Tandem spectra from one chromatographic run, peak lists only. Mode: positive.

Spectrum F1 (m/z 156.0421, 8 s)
       mz    height
-------------------
   72.937      85.6
   73.938       6.2
   74.097      18.9
   77.067       5.5
   84.938       4.2
   86.986       4.1
   90.948      25.2
   94.873       4.0
  102.948       4.7
  113.964      91.9
  114.965       9.0
  115.964      21.2
  124.953       4.1
  130.063       5.6
  131.974      33.9
  132.977       5.3
  142.967      11.2
  156.042     100.0

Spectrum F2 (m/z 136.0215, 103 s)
       mz    height
-------------------
   56.965       6.2
  136.021     100.0

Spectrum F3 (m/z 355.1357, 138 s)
       mz    height
-------------------
   88.088       5.2
  190.122      28.9
  295.113       7.1
  355.136     100.0

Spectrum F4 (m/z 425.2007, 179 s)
       mz    height
-------------------
   71.073       6.9
  131.938       9.6
  322.161      10.5
  365.167      61.1
  425.200     100.0

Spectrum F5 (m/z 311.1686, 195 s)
       mz    height
-------------------
   83.022       5.0
  208.131      20.1
  251.137     100.0
  311.169     100.0

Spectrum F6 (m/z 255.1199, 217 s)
       mz    height
-------------------
   66.039       7.1
  123.039       8.1
  232.928      31.4
  255.120     100.0

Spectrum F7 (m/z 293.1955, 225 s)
       mz    height
-------------------
  101.059      12.2
  132.065      58.0
  160.060     100.0
  184.076       5.9

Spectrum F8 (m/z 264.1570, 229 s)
       mz    height
-------------------
   91.827       4.0
   93.522       4.2
  108.815       3.8
  111.236       4.1
  118.748       3.7
  206.616       4.3
  214.322       4.1
  232.171      10.6
  249.389       4.8
  264.157     100.0

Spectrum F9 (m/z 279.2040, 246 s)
       mz    height
-------------------
   80.948      19.2
  150.820       4.2
  252.014       4.6
  279.204     100.0

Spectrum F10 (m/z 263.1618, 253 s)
       mz    height
-------------------
   52.177       5.6
   57.250       6.8
   59.637       5.4
   60.028       5.2
   83.525       7.0
   99.179       6.0
  263.162     100.0

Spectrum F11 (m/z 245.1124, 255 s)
       mz    height
-------------------
  106.048      19.2
  106.086      18.7
  228.232      17.6
  245.112     100.0

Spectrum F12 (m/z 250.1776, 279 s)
       mz    height
-------------------
   71.914       1.5
   72.087       1.4
  226.953       2.2
  250.177     100.0

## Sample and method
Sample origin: Mus musculus
Acquired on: Q Exactive
This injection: social defeat: no (home cage control); time: day 64; strain: C57BL/6N; setting: normal light:dark cycle; method: C18 reverse phase, positive mode, Q Exactive; material: blood plasma; treatment: vehicle (borate-buffered saline); latitude and longitude as deposited: 40.10 N, 107.25 W
Project: ONR Primary - plasma
Repository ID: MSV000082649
